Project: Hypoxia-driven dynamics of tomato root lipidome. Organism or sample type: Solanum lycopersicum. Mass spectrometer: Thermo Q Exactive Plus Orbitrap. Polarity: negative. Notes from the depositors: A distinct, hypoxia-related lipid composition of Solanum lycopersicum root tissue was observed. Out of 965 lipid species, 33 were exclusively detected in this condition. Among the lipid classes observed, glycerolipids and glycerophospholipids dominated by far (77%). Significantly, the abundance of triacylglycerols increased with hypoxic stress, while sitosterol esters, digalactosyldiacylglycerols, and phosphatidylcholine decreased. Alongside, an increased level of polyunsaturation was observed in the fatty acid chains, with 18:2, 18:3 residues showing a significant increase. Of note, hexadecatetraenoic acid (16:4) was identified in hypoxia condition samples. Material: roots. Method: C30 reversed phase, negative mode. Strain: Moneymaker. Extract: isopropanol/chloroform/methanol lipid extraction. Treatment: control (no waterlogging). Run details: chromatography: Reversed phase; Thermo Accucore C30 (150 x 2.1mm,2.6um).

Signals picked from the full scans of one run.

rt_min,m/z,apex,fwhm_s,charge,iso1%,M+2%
13.91,117.935,4.0e5,8,-,-,-
13.91,134.893,2.7e5,8,-,-,-
13.91,117.918,1.6e5,9,-,-,-
13.91,146.922,1.5e5,3,-,-,-
13.91,112.980,1.1e5,7,-,-,-
13.92,844.598,1.7e5,11,1,25,-
13.93,804.576,7.6e4,12,-,-,-
13.94,116.920,5.3e5,2,-,-,-
13.95,149.936,4.2e5,24,-,-,-
13.95,849.550,3.0e5,7,1,49,14
13.95,113.925,2.7e5,4,-,-,-
13.95,142.928,2.0e5,3,-,-,-
13.96,146.922,1.4e5,5,-,-,-
13.96,113.024,1.3e5,3,-,-,-
13.96,112.946,1.3e5,2,-,-,-
13.98,708.546,1.1e5,7,-,-,-
13.99,113.988,4.3e5,17,-,-,-
13.99,112.945,1.3e5,5,-,-,-
13.99,113.022,1.2e5,3,-,-,-
13.99,443.353,6.7e4,7,1,29,-
14.00,837.574,1.3e5,8,1,54,22
14.03,767.543,1.6e5,9,1,27,8
14.04,112.980,1.4e5,18,-,-,-
14.06,113.988,5.0e5,35,-,-,-
14.06,786.529,4.3e5,10,1,50,18
14.06,766.540,3.6e5,9,-,-,-
14.06,685.482,3.6e5,18,-,-,-
14.06,226.978,2.7e5,10,1,6,-
14.07,117.935,5.3e5,8,-,-,-
14.07,258.901,4.5e5,15,-,-,-
14.07,149.936,4.2e5,5,1,4,-
14.07,142.928,2.7e5,10,-,-,-
14.07,117.918,2.4e5,18,-,-,-
14.07,200.858,1.7e5,14,-,-,-
14.07,112.980,1.5e5,11,-,-,-
14.07,131.914,1.2e5,51,-,-,-
14.07,158.990,7.0e4,11,-,-,-
14.07,303.899,6.7e4,10,1,25,-
14.07,731.487,6.6e4,16,1,46,-
14.08,133.922,3.1e5,20,-,-,-
14.08,112.946,1.4e5,6,-,-,-
14.08,259.901,9.6e4,12,-,-,-
14.08,158.967,6.7e4,19,-,-,-
14.10,113.925,4.2e5,10,-,-,-
14.10,686.485,1.5e5,17,1,27,-
14.10,726.499,9.7e4,8,1,44,-
14.11,113.023,1.7e5,4,-,-,-
14.18,113.023,1.5e5,5,-,-,-
14.23,112.946,9.6e4,2,-,-,-
14.24,116.920,5.6e5,2,-,-,-
14.24,134.893,3.0e5,7,-,-,-
14.25,136.890,1.0e5,22,-,-,-
14.25,612.521,7.5e4,6,-,-,-
14.27,877.453,6.7e4,15,1,59,-
14.28,113.022,1.1e5,2,-,-,-
14.30,134.893,3.0e5,4,-,-,-
14.30,954.660,1.6e5,12,-,-,-
14.30,828.449,7.9e4,7,1,53,-
14.31,113.023,1.4e5,2,-,-,-
14.33,955.663,1.0e5,14,1,37,-
14.34,567.382,1.9e5,12,1,33,40
14.34,773.534,1.6e5,9,1,41,15
14.34,778.561,1.0e5,14,1,50,16
14.37,117.935,4.2e5,8,-,-,-
14.37,113.925,2.9e5,4,-,-,-
14.37,702.508,2.9e5,8,1,38,10
14.37,113.023,1.6e5,4,-,-,-
14.38,117.918,1.9e5,7,-,-,-
14.38,766.539,8.1e4,8,1,55,-
14.41,112.980,1.7e5,12,-,-,-
14.42,582.510,6.5e4,12,1,45,-
14.43,761.534,2.6e5,12,1,43,-
14.43,113.023,1.8e5,3,-,-,-
14.44,754.540,5.4e5,9,1,45,-
14.44,142.928,2.4e5,28,-,-,-
14.47,411.384,3.4e5,11,1,28,-
14.47,867.546,7.9e4,8,1,69,-
14.48,112.980,1.6e5,12,-,-,-
14.48,112.946,1.3e5,6,-,-,-
14.52,117.918,1.7e5,7,-,-,-
14.52,121.028,1.2e5,18,-,-,-
14.53,842.592,2.0e5,9,1,48,15
14.54,601.343,2.3e5,11,1,43,63
14.56,248.960,1.9e5,11,1,8,-
14.56,148.918,8.8e4,134,-,-,-
14.56,158.990,7.1e4,6,-,-,-
14.62,964.630,1.6e5,15,-,-,-
14.62,146.922,1.4e5,34,-,-,-
14.63,112.945,1.7e5,10,-,-,-
14.64,112.980,1.7e5,8,-,-,-
14.64,158.990,8.2e4,9,-,-,-
14.65,149.936,4.4e5,56,-,-,-
14.65,963.626,2.5e5,13,-,-,-
14.65,825.574,2.3e5,12,1,53,-
14.65,117.918,2.1e5,8,-,-,-
14.65,863.566,9.8e4,7,1,45,18
14.66,587.468,9.6e4,11,-,-,-
14.67,113.925,3.7e5,12,-,-,-
14.67,142.928,2.7e5,5,-,-,-
14.68,117.935,4.9e5,9,-,-,-
